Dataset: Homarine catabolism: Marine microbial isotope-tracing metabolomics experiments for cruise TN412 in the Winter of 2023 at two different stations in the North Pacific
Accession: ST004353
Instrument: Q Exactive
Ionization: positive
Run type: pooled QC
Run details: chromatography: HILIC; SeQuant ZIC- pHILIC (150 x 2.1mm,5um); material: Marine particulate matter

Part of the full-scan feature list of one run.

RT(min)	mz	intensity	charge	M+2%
7.30	329.280	5.5e4	-	-
7.31	402.016	4.0e4	-	-
7.33	228.098	1.9e5	-	-
7.33	250.080	8.3e4	-	-
7.33	113.054	6.9e4	-	-
7.33	112.421	3.9e4	-	-
7.37	187.058	3.8e4	-	-
7.39	113.071	3.6e5	-	-
7.39	128.082	3.5e5	-	-
7.39	176.093	3.3e5	-	-
7.39	114.067	3.2e5	-	-
7.39	111.056	3.1e5	-	-
7.39	232.119	3.1e5	-	-
7.39	84.056	2.9e5	-	-
7.39	117.066	2.9e5	-	-
7.39	153.077	2.8e5	-	-
7.39	127.087	2.6e5	-	-
7.39	195.088	2.3e5	-	-
7.39	195.124	2.3e5	-	-
7.39	100.051	2.2e5	-	-
7.39	123.056	2.1e5	-	-
7.39	96.056	2.0e5	-	-
7.39	102.067	2.0e5	-	-
7.39	182.104	1.9e5	-	-
7.39	233.114	1.9e5	-	-
7.39	87.092	1.9e5	-	-
7.39	196.108	1.7e5	-	-
7.39	99.092	1.5e5	-	-
7.39	111.067	1.3e5	-	-
7.39	81.045	1.2e5	-	-
7.39	228.124	1.1e5	-	-
7.39	129.066	1.1e5	-	-
7.39	125.108	1.1e5	-	-
7.39	89.072	1.1e5	-	-
7.39	212.139	1.1e5	-	-
7.39	186.124	9.3e4	-	-
7.39	162.077	8.6e4	-	-
7.39	217.108	8.1e4	-	-
7.39	141.114	7.9e4	-	-
7.39	100.040	6.5e4	-	-
7.39	117.103	6.3e4	-	-
7.39	279.159	6.0e4	-	-
7.39	143.118	6.0e4	-	-
7.39	93.045	5.9e4	-	-
7.39	257.151	5.8e4	-	-
7.39	114.055	5.0e4	-	-
7.39	170.129	4.9e4	-	-
7.40	217.089	3.2e4	-	-
7.42	135.102	3.4e4	-	-
7.43	113.110	1.6e5	-	-
7.43	168.150	5.3e4	-	-
7.45	153.139	3.8e4	-	-
7.46	133.099	5.0e4	-	-
7.46	94.546	3.3e4	-	-
7.48	148.097	4.8e4	-	-
7.49	285.145	2.8e5	1	-
7.49	207.171	8.4e4	-	-
7.49	112.421	3.4e4	-	-
7.51	326.056	9.3e4	-	-
7.51	252.025	4.1e4	-	-
7.51	91.051	3.9e4	-	-
7.56	401.125	2.0e5	-	-
7.56	257.267	4.6e4	-	-
7.56	77.039	3.6e4	-	-
7.57	384.110	1.3e5	-	-
7.57	77.073	1.2e5	-	-
7.57	437.161	7.0e4	-	-
7.57	105.045	3.2e4	-	-
7.59	206.046	8.5e4	-	-
7.59	282.030	3.1e4	-	-
7.60	191.139	4.7e4	-	-
7.60	216.058	3.5e4	-	-
7.62	114.055	4.4e4	-	-
7.62	114.128	3.8e4	-	-
7.65	223.094	7.5e4	-	-
7.65	382.082	4.7e4	-	-
7.66	113.048	1.5e5	-	-
7.66	207.142	1.3e5	-	-
7.66	94.546	3.9e4	-	-
7.68	134.033	2.1e5	-	-
7.68	217.069	3.5e4	-	-
7.69	160.097	2.2e5	-	-
7.69	95.025	1.1e5	-	-
7.74	284.099	3.1e4	-	-
7.75	163.098	3.6e4	-	-
7.77	152.071	2.9e5	-	-
7.77	106.087	1.7e5	-	-
7.77	142.052	3.7e4	-	-
7.79	130.086	9.8e4	-	-
7.79	98.985	3.7e4	-	-
7.80	144.077	3.6e4	-	-
7.82	112.062	1.7e5	-	-
7.82	72.081	1.7e5	-	-
7.82	174.113	5.7e4	-	-
7.82	96.056	5.3e4	-	-
7.82	120.056	3.8e4	-	-
7.82	105.045	3.4e4	-	-
7.82	166.086	3.2e4	-	-
7.83	96.045	6.8e4	-	-
7.83	85.052	5.3e4	-	-
7.86	189.123	1.7e5	-	-
7.86	70.066	9.5e4	-	-
7.86	102.067	9.3e4	-	-
7.86	114.067	7.0e4	-	-
7.86	154.072	3.4e4	-	-
7.86	154.098	3.2e4	-	-
7.88	130.050	8.4e4	-	-
7.88	274.057	6.4e4	-	-
7.88	84.012	4.3e4	-	-
7.89	210.058	5.5e4	-	-
7.89	97.040	4.9e4	-	-
7.89	217.089	4.5e4	-	-
7.89	143.049	4.2e4	-	-
7.91	234.185	6.1e4	-	-
7.91	187.945	4.4e4	-	-
7.91	259.148	3.5e4	-	-
7.91	158.154	3.4e4	-	-
7.92	144.982	2.2e5	-	-
7.92	146.980	1.2e5	-	-
7.92	182.118	4.4e4	-	-
7.94	192.123	8.6e4	-	-
7.94	399.109	4.0e4	-	-
7.94	96.958	3.5e4	-	-
7.95	236.113	3.7e4	-	-
7.97	96.089	3.0e5	-	-
7.97	93.022	8.6e4	-	-
7.97	216.095	5.9e4	-	-
7.98	91.055	1.9e5	-	-
7.98	275.091	5.8e4	-	-
7.98	102.128	4.5e4	-	-
8.00	116.071	8.2e4	-	-
8.00	173.042	8.1e4	-	-
8.00	202.922	7.0e4	-	-
8.01	194.118	1.6e5	-	-
8.03	118.119	6.6e4	-	-
8.04	90.092	1.3e5	-	-
8.06	117.754	3.0e5	-	-
8.06	118.420	2.7e5	-	-
8.06	235.165	2.7e5	-	-
8.06	242.150	1.9e5	-	-
8.06	140.068	1.4e5	-	-
8.06	251.985	6.4e4	-	-
8.06	358.880	5.5e4	-	-
8.07	213.094	8.7e4	-	-
8.07	123.103	8.2e4	-	-
8.07	102.055	7.9e4	-	-
8.07	93.041	7.0e4	-	-
8.09	118.154	1.7e5	-	-
8.09	212.033	1.2e5	-	-
8.09	292.908	1.0e5	-	-
8.09	193.095	9.2e4	-	-
8.09	274.057	7.1e4	-	-
8.09	177.055	6.5e4	-	-
8.10	86.097	3.4e5	-	-
8.10	120.087	2.1e5	-	-
8.10	121.090	1.0e5	-	-
8.10	288.192	6.4e4	-	-
8.12	124.041	2.8e5	-	-
8.12	226.937	1.5e5	-	-
8.13	91.030	7.2e4	-	-
8.15	133.105	7.4e4	-	-
8.15	180.159	6.5e4	-	-
8.15	133.072	5.7e4	-	-
8.15	77.039	4.7e4	-	-
8.15	227.166	4.5e4	-	-
8.16	183.077	1.4e5	-	-
8.16	155.054	1.3e5	-	-
8.16	204.044	9.5e4	-	-
8.16	130.086	6.4e4	-	-
8.16	158.100	5.5e4	-	-
8.18	313.176	5.8e4	-	-
8.18	358.880	4.1e4	-	-
8.20	152.047	4.7e4	-	-
8.20	144.928	4.3e4	-	-
8.20	217.089	3.6e4	-	-
8.21	343.295	4.1e4	-	-
8.23	152.057	3.2e5	-	-
8.23	268.104	1.2e5	-	-
8.23	161.096	6.4e4	-	-
8.23	89.108	4.2e4	-	-
8.24	290.086	8.8e4	-	-
8.24	150.027	3.5e4	-	-
8.26	400.244	5.9e4	-	-
8.26	228.232	3.4e4	-	-
8.27	284.197	5.6e4	-	-
8.27	338.056	4.9e4	-	-
8.29	383.217	4.5e4	-	-
8.30	100.040	3.3e5	-	-
8.30	113.109	3.2e5	-	-
8.30	176.139	3.2e5	-	-
8.30	177.077	3.1e5	-	-
8.30	231.135	3.1e5	-	-
8.30	186.124	3.1e5	-	-
8.30	81.045	3.0e5	-	-
8.30	198.124	3.0e5	-	-
8.30	74.061	2.7e5	-	-
8.30	206.140	2.6e5	-	-
8.30	117.102	2.5e5	-	-
8.30	114.055	2.4e5	-	-
8.30	100.076	2.3e5	-	-
